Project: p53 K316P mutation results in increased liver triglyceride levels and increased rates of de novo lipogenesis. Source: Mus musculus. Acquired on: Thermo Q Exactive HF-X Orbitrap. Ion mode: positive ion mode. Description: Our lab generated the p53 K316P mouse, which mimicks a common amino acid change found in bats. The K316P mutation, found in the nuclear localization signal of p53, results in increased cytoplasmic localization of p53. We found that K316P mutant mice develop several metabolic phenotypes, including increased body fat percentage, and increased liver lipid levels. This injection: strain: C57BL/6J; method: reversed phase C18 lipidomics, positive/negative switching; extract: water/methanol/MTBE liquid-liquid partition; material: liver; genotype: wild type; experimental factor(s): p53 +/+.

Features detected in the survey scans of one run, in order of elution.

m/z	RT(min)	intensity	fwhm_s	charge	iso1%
874.667	11.81	4.2e6	4	-	-
839.702	11.83	1.1e7	7	1	54
218.694	11.83	3.0e6	15	-	-
200.128	11.83	2.9e6	5	-	-
1545.229	11.85	6.6e6	8	1	119
226.120	11.85	4.8e6	9	-	-
850.632	11.85	4.0e6	10	-	-
1596.821	11.87	9.6e6	5	1	67
1573.258	11.87	9.0e6	12	-	-
646.613	11.87	6.7e6	9	1	44
758.607	11.87	5.9e6	8	1	39
610.594	11.87	5.3e6	8	1	41
1585.321	11.87	5.1e6	5	2	207
1570.241	11.87	4.6e6	8	-	-
617.588	11.87	3.1e6	5	-	-
710.581	11.87	2.3e6	5	-	-
762.638	11.87	1.8e6	13	-	-
1561.258	11.89	1.1e7	5	1	71
1612.285	11.89	7.5e6	5	1	93
1610.829	11.89	5.9e6	6	-	-
558.562	11.89	5.3e6	5	-	-
1609.328	11.89	4.3e6	13	-	-
218.699	11.89	4.1e6	12	-	-
750.577	11.91	3.0e7	8	1	50
824.617	11.91	2.1e7	8	-	-
262.253	11.91	1.4e7	7	1	22
876.686	11.91	9.1e6	7	1	52
683.599	11.91	8.6e6	7	1	59
894.694	11.91	6.4e6	12	1	52
626.586	11.91	5.0e6	9	1	29
594.583	11.91	5.0e6	5	-	-
1202.978	11.91	4.7e6	7	2	135
647.563	11.91	4.5e6	7	-	-
766.550	11.91	3.4e6	7	-	-
572.577	11.91	1.9e6	5	-	-
1619.330	11.94	1.3e7	7	1	101
620.598	11.94	1.3e7	8	1	45
848.639	11.94	1.2e7	5	1	51
584.577	11.94	1.1e7	8	1	40
668.595	11.94	1.1e7	8	1	46
616.565	11.94	1.0e7	7	-	-
612.609	11.94	8.1e6	7	1	43
852.685	11.94	5.7e6	9	-	-
493.389	11.94	5.1e6	8	-	-
748.586	11.94	5.0e6	5	-	-
607.565	11.94	4.3e6	7	-	-
658.553	11.94	4.2e6	5	-	-
669.543	11.94	4.2e6	7	-	-
858.637	11.94	4.1e6	5	-	-
762.598	11.94	3.3e6	43	1	33
877.638	11.94	2.3e6	5	-	-
758.638	11.94	2.3e6	9	-	-
280.264	11.94	1.7e6	8	-	-
1585.267	11.94	1.3e6	7	-	-
550.491	11.94	1.3e6	11	-	-
655.568	11.96	6.3e6	11	1	30
654.639	11.96	4.5e6	5	-	-
732.615	11.96	4.1e6	7	1	63
591.534	11.96	3.7e6	7	1	36
740.640	11.96	3.7e6	17	-	-
797.626	11.96	3.3e6	11	-	-
523.472	11.96	3.2e6	12	1	40
467.373	11.96	2.7e6	19	-	-
659.524	11.96	2.7e6	7	-	-
836.613	11.96	2.6e6	15	-	-
890.659	11.96	2.6e6	5	-	-
633.508	11.96	2.2e6	15	-	-
909.713	11.96	1.8e6	8	-	-
684.569	11.96	1.5e6	5	-	-
1096.794	11.96	8.6e5	7	-	-
575.504	11.98	2.5e7	9	1	42
868.679	11.98	2.5e7	7	-	-
706.598	11.98	2.0e7	7	1	61
685.539	11.98	1.3e7	5	1	50
407.316	11.98	1.3e7	5	1	28
601.520	11.98	1.2e7	11	-	-
808.584	11.98	9.4e6	28	1	33
383.316	11.98	8.1e6	8	1	24
1616.326	11.98	6.3e6	4	1	91
654.567	11.98	6.2e6	12	-	-
711.555	11.98	4.9e6	7	1	47
701.511	11.98	4.9e6	5	-	-
870.685	11.98	4.0e6	5	-	-
355.284	11.98	4.0e6	11	-	-
792.557	11.98	3.4e6	11	-	-
764.524	11.98	3.1e6	13	-	-
744.554	11.98	3.0e6	25	-	-
409.332	11.98	2.9e6	9	-	-
872.772	11.98	2.6e6	25	-	-
804.553	11.98	2.4e6	25	-	-
381.300	11.98	2.3e6	9	-	-
617.513	11.98	2.2e6	13	1	51
1426.242	11.98	2.2e6	5	-	-
770.564	11.98	2.2e6	27	-	-
631.528	11.98	1.9e6	5	-	-
664.457	11.98	1.9e6	25	-	-
306.279	11.98	1.8e6	12	-	-
653.549	11.98	1.7e6	5	-	-
840.574	11.98	1.6e6	9	-	-
537.536	11.98	1.6e6	13	-	-
